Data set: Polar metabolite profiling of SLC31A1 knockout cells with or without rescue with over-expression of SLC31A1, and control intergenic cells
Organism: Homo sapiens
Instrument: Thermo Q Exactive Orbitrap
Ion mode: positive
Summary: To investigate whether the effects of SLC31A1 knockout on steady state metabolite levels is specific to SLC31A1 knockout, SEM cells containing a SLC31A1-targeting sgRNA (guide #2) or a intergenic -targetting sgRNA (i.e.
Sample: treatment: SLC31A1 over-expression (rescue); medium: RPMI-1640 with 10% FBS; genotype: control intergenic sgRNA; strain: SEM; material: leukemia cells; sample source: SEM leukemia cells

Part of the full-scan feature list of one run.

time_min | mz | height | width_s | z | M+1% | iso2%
6.05 | 118.091 | 1.3e6 | 22 | - | - | -
6.05 | 245.198 | 1.3e6 | 21 | - | - | -
6.05 | 181.145 | 1.2e6 | 19 | - | - | -
6.05 | 117.102 | 1.2e6 | 8 | - | - | -
6.05 | 208.156 | 1.2e6 | 19 | - | - | -
6.05 | 158.129 | 1.1e6 | 14 | - | - | -
6.05 | 141.113 | 9.8e5 | 11 | - | - | -
6.05 | 197.140 | 9.8e5 | 13 | - | - | -
6.05 | 210.135 | 8.6e5 | 21 | - | - | -
6.05 | 193.145 | 8.3e5 | 19 | - | - | -
6.05 | 247.167 | 7.9e5 | 19 | - | - | -
6.05 | 137.107 | 7.8e5 | 13 | - | - | -
6.05 | 222.135 | 7.8e5 | 13 | - | - | -
6.05 | 172.072 | 7.7e5 | 37 | - | - | -
6.05 | 146.980 | 7.1e5 | 11 | - | - | -
6.05 | 220.156 | 6.8e5 | 19 | - | - | -
6.05 | 182.129 | 6.6e5 | 13 | - | - | -
6.05 | 199.119 | 6.4e5 | 21 | - | - | -
6.05 | 229.166 | 5.9e5 | 14 | - | - | -
6.05 | 131.118 | 5.7e5 | 16 | - | - | -
6.05 | 180.113 | 5.6e5 | 13 | - | - | -
6.05 | 143.118 | 5.4e5 | 8 | - | - | -
6.05 | 153.102 | 5.3e5 | 13 | - | - | -
6.05 | 82.065 | 5.1e5 | 51 | - | - | -
6.05 | 262.177 | 5.1e5 | 19 | - | - | -
6.05 | 212.151 | 5.1e5 | 13 | - | - | -
6.05 | 222.172 | 4.8e5 | 14 | - | - | -
6.05 | 172.144 | 4.8e5 | 14 | - | - | -
6.05 | 182.104 | 4.6e5 | 34 | - | - | -
6.05 | 169.097 | 4.5e5 | 27 | - | - | -
6.05 | 220.166 | 4.4e5 | 16 | - | - | -
6.05 | 199.156 | 4.3e5 | 29 | - | - | -
6.05 | 141.085 | 4.1e5 | 57 | - | - | -
6.05 | 174.124 | 4.1e5 | 10 | - | - | -
6.05 | 200.103 | 3.8e5 | 46 | - | - | -
6.05 | 202.155 | 3.7e5 | 17 | - | - | -
6.05 | 201.087 | 3.6e5 | 8 | - | - | -
6.05 | 207.135 | 3.2e5 | 37 | - | - | -
6.05 | 201.135 | 3.1e5 | 21 | - | - | -
6.08 | 169.145 | 3.0e6 | 19 | 1 | 10 | -
6.08 | 119.082 | 2.9e6 | 22 | - | - | -
6.08 | 171.124 | 1.6e6 | 21 | - | - | -
6.08 | 127.098 | 1.6e6 | 33 | - | - | -
6.08 | 70.065 | 1.3e6 | 19 | - | - | -
6.08 | 171.160 | 1.2e6 | 19 | - | - | -
6.08 | 173.140 | 1.1e6 | 19 | - | - | -
6.08 | 217.119 | 7.9e5 | 19 | - | - | -
6.08 | 157.108 | 7.4e5 | 21 | - | - | -
6.08 | 221.151 | 7.1e5 | 21 | - | - | -
6.08 | 760.586 | 6.2e5 | 13 | 1 | 52 | -
6.08 | 436.143 | 5.0e5 | 24 | - | - | -
6.08 | 101.035 | 4.8e5 | 24 | - | - | -
6.08 | 162.103 | 4.7e5 | 14 | - | - | -
6.08 | 76.039 | 4.2e5 | 22 | - | - | -
6.08 | 404.192 | 3.8e5 | 25 | - | - | -
6.08 | 189.123 | 3.8e5 | 10 | - | - | -
6.08 | 212.114 | 3.4e5 | 11 | - | - | -
6.08 | 447.397 | 3.2e5 | 11 | - | - | -
6.08 | 232.155 | 3.1e5 | 13 | - | - | -
6.10 | 194.140 | 3.6e6 | 27 | - | - | -
6.10 | 123.092 | 1.3e6 | 19 | - | - | -
6.10 | 401.196 | 1.2e6 | 6 | - | - | -
6.10 | 226.180 | 1.1e6 | 14 | - | - | -
6.10 | 99.068 | 8.7e5 | 22 | - | - | -
6.10 | 198.135 | 6.0e5 | 30 | - | - | -
6.10 | 239.149 | 4.8e5 | 25 | - | - | -
6.10 | 113.084 | 4.5e5 | 25 | - | - | -
6.10 | 186.160 | 3.8e5 | 14 | - | - | -
6.10 | 154.109 | 3.3e5 | 59 | - | - | -
6.13 | 150.058 | 2.7e6 | 8 | - | - | -
6.13 | 135.079 | 2.3e6 | 11 | - | - | -
6.13 | 124.082 | 8.1e5 | 14 | - | - | -
6.13 | 160.097 | 6.2e5 | 17 | - | - | -
6.13 | 215.139 | 5.6e5 | 13 | - | - | -
6.13 | 155.054 | 5.1e5 | 14 | - | - | -
6.13 | 168.133 | 4.7e5 | 41 | - | - | -
6.13 | 124.093 | 3.6e5 | 37 | - | - | -
6.13 | 235.130 | 3.3e5 | 57 | - | - | -
6.13 | 112.083 | 3.2e5 | 21 | - | - | -
6.15 | 98.047 | 7.0e5 | 6 | - | - | -
6.15 | 193.128 | 3.3e5 | 27 | - | - | -
6.21 | 111.067 | 5.1e5 | 24 | - | - | -
6.21 | 314.174 | 3.4e5 | 54 | - | - | -
6.23 | 309.065 | 3.1e6 | 8 | - | - | -
6.23 | 188.071 | 3.1e6 | 14 | - | - | -
6.23 | 138.049 | 2.1e6 | 22 | - | - | -
6.23 | 133.032 | 1.8e6 | 21 | - | - | -
6.23 | 286.066 | 1.0e6 | 19 | - | - | -
6.23 | 85.079 | 8.1e5 | 29 | - | - | -
6.23 | 99.068 | 8.0e5 | 13 | - | - | -
6.23 | 354.123 | 7.0e5 | 16 | - | - | -
6.23 | 211.119 | 6.8e5 | 26 | - | - | -
6.23 | 238.130 | 4.5e5 | 8 | - | - | -
6.23 | 187.225 | 4.2e5 | 27 | - | - | -
6.23 | 251.161 | 3.8e5 | 26 | - | - | -
6.23 | 195.143 | 3.8e5 | 24 | - | - | -
6.23 | 216.067 | 3.6e5 | 24 | - | - | -
6.23 | 447.397 | 3.5e5 | 6 | - | - | -
6.23 | 226.130 | 3.4e5 | 32 | - | - | -
6.23 | 239.114 | 3.3e5 | 45 | - | - | -
